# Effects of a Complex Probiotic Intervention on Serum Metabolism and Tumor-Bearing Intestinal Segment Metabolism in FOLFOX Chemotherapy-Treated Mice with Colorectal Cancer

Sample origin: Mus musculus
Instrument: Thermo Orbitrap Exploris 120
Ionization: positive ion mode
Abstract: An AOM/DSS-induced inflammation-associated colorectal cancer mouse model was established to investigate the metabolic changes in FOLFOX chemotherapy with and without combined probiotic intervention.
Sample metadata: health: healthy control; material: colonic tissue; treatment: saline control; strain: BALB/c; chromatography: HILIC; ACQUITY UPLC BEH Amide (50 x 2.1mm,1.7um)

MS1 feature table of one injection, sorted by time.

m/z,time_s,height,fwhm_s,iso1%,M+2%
333.058,238,5.4e5,4,-,-
244.094,238,5.1e5,5,-,-
306.130,238,4.4e5,4,-,-
266.160,238,3.7e5,3,-,-
227.114,238,3.4e5,4,-,-
275.134,238,2.7e5,5,-,-
417.959,238,2.7e5,2,-,-
164.045,238,2.4e5,7,-,-
521.101,239,9.9e5,6,22,-
318.077,239,3.8e5,12,-,-
318.059,240,6.7e5,2,-,-
276.987,240,2.9e5,4,-,-
367.971,240,2.8e5,3,-,-
597.959,240,2.7e5,3,-,-
712.953,240,2.3e5,3,-,-
248.022,240,1.7e6,3,-,-
144.982,240,1.3e6,47,-,-
133.028,240,1.1e6,3,-,-
363.016,240,1.1e6,3,-,-
478.010,240,7.8e5,3,-,-
146.980,240,6.2e5,48,-,-
137.983,240,5.2e5,3,-,-
252.977,240,4.7e5,3,-,-
565.138,241,1.7e6,3,23,-
112.039,241,2.3e5,25,-,-
257.933,241,2.2e5,3,-,-
412.113,242,1.4e6,3,-,-
142.938,242,9.8e5,3,-,-
158.912,242,4.7e5,3,-,-
204.087,242,3.9e5,3,-,-
473.120,242,3.2e5,3,-,-
202.997,242,2.8e5,5,-,-
218.975,242,2.4e5,5,-,-
336.088,243,2.9e6,6,-,-
276.119,243,2.1e6,3,11,-
177.123,243,1.6e6,15,8,-
235.092,243,1.6e6,7,8,-
262.103,243,1.1e6,3,-,-
330.073,243,5.3e5,3,-,-
164.920,243,3.8e5,2,-,-
332.157,243,3.8e5,4,-,-
341.182,243,3.4e5,3,-,-
346.172,243,3.0e5,3,-,-
360.124,243,2.7e5,7,-,-
381.115,243,2.5e5,2,-,-
389.698,243,2.3e5,5,-,-
157.083,243,2.2e5,10,-,-
102.128,243,2.2e5,50,-,-
477.005,243,9.7e5,2,-,-
272.088,243,8.1e5,5,-,-
397.208,243,7.7e5,5,15,-
566.121,243,7.3e5,2,-,-
373.197,243,6.3e5,3,-,-
411.745,243,5.9e5,5,50,-
504.242,243,5.0e5,3,-,-
492.979,243,4.9e5,2,-,-
363.187,243,4.9e5,3,-,-
246.156,243,3.6e5,14,-,-
397.165,243,3.5e5,6,-,-
280.139,243,3.1e5,5,-,-
70.065,243,2.8e5,18,-,-
433.205,243,2.4e5,3,-,-
222.097,243,2.2e5,7,-,-
404.168,244,1.7e6,3,18,-
379.038,244,1.3e6,4,14,-
261.119,244,1.1e6,3,-,-
395.012,244,6.5e5,4,-,-
1008.510,244,5.5e5,3,-,-
594.120,244,4.7e5,3,-,-
488.235,244,3.9e5,3,-,-
468.112,244,3.3e5,3,-,-
266.126,244,3.1e5,3,-,-
125.002,244,3.0e5,6,-,-
351.159,244,2.7e5,7,-,-
286.661,244,2.6e5,4,-,-
439.047,244,2.5e5,3,-,-
373.030,245,3.6e6,3,9,8
292.114,245,2.5e6,3,8,-
658.126,245,2.3e6,3,25,-
293.098,245,2.2e6,9,10,-
707.096,245,1.1e6,3,-,-
261.037,245,8.9e5,3,-,-
98.984,245,7.2e5,3,-,-
713.104,245,6.9e5,3,-,-
729.078,245,3.8e5,3,-,-
359.156,245,3.7e5,3,-,-
98.986,245,3.6e5,3,-,-
482.127,245,3.1e5,3,-,-
390.198,245,2.9e5,3,-,-
329.157,245,2.9e5,3,-,-
417.065,245,2.8e5,3,-,-
254.079,245,2.3e5,5,-,-
132.077,245,3.4e6,25,-,-
680.108,245,5.2e5,3,-,-
426.048,245,4.3e5,5,-,-
359.204,245,3.4e5,9,-,-
164.045,245,2.8e5,12,-,-
148.060,246,3.0e6,24,5,-
405.198,246,1.8e6,3,-,-
130.050,246,1.7e6,25,-,-
154.074,246,1.4e6,24,-,-
260.172,246,1.0e6,11,9,-
247.129,246,9.8e5,3,-,-
633.332,246,7.4e5,4,22,-
336.140,246,6.4e5,5,34,-
615.155,246,4.9e5,3,-,-
341.095,246,4.8e5,2,-,-
176.103,246,3.8e5,18,-,-
475.263,246,3.1e5,5,-,-
471.232,246,2.7e5,3,-,-
296.066,246,2.3e5,16,-,-
317.193,247,1.3e6,6,12,-
346.041,247,1.2e6,5,9,-
492.241,247,9.8e5,3,-,-
416.225,247,9.7e5,5,19,-
280.092,247,9.5e5,16,-,-
112.050,247,7.3e5,5,-,-
303.048,247,6.5e5,4,-,-
168.077,247,6.1e5,23,-,-
216.985,247,4.6e5,5,-,-
250.645,247,4.1e5,3,-,-
333.188,247,3.9e5,5,-,-
362.015,247,3.6e5,5,-,-
330.073,247,3.0e5,19,-,-
214.969,247,2.4e5,7,-,-
496.073,247,2.3e5,3,-,-
180.088,247,3.6e6,3,-,-
550.127,247,1.1e6,3,27,-
232.959,247,2.8e5,4,-,-
343.197,247,2.8e5,3,-,-
627.175,247,2.7e5,3,-,-
275.160,248,3.1e6,7,13,-
218.150,248,8.6e5,5,-,-
590.120,248,7.9e5,4,25,-
212.043,248,3.6e5,3,-,-
606.094,248,3.2e5,3,-,-
241.129,248,2.6e5,4,-,-
233.113,248,2.5e5,3,-,-
253.008,248,2.4e5,9,-,-
244.022,249,2.4e6,3,-,-
266.004,249,1.1e6,3,-,-
262.151,249,4.7e5,7,-,-
338.145,249,4.6e5,9,-,-
336.165,249,4.2e5,4,-,-
375.199,249,3.8e5,3,-,-
281.977,249,3.2e5,3,-,-
331.055,249,3.0e5,3,-,-
290.964,249,2.5e5,9,-,-
300.084,249,2.4e5,3,-,-
285.119,249,2.3e5,16,-,-
432.222,249,2.2e5,7,-,-
489.115,249,2.4e6,3,16,-
290.146,249,1.0e6,5,-,-
313.064,249,1.0e6,3,-,-
291.083,249,6.9e5,3,-,-
329.038,249,6.0e5,3,-,-
364.066,249,5.9e5,5,-,-
270.168,249,2.9e5,5,-,-
126.102,249,2.4e5,26,-,-
420.163,250,2.4e6,3,16,-
292.982,250,6.7e5,3,-,-
368.014,250,6.6e5,3,-,-
455.090,250,4.3e5,3,-,-
404.226,250,3.8e5,11,-,-
342.166,250,3.5e5,7,-,-
182.058,250,3.2e5,5,-,-
405.210,250,2.3e5,4,-,-
361.079,251,3.1e6,3,-,-
232.140,251,1.4e6,8,8,28
377.053,251,1.2e6,3,-,-
303.178,251,1.2e6,5,11,-
345.071,251,1.0e6,7,13,-
447.068,251,8.8e5,3,-,-
261.156,251,7.1e5,4,-,-
204.087,251,5.3e5,5,-,-
363.082,251,3.3e5,5,-,-
383.061,251,3.3e5,3,-,-
174.135,251,3.0e5,7,-,-
193.028,251,2.9e5,3,-,-
166.086,251,2.8e5,95,-,-
120.081,251,2.3e5,22,-,-
83.060,251,2.5e6,51,-,-
114.066,251,2.5e6,34,-,-
245.150,251,1.3e6,4,-,-
90.055,251,1.0e6,49,-,-
374.215,251,7.7e5,7,17,-
654.096,251,6.4e5,3,-,-
544.284,251,5.5e5,4,28,-
104.071,251,5.5e5,33,-,-
343.234,251,4.8e5,7,-,-
229.154,251,3.2e5,20,-,-
300.203,251,3.0e5,9,-,-
357.225,251,2.5e5,9,-,-
366.096,251,2.3e5,3,-,-
356.076,252,2.7e6,3,-,-
188.176,252,1.3e6,20,11,-
170.092,252,1.0e6,22,7,-
378.058,252,7.0e5,3,-,-
137.046,252,6.6e5,12,-,-
181.028,252,3.8e5,26,-,-
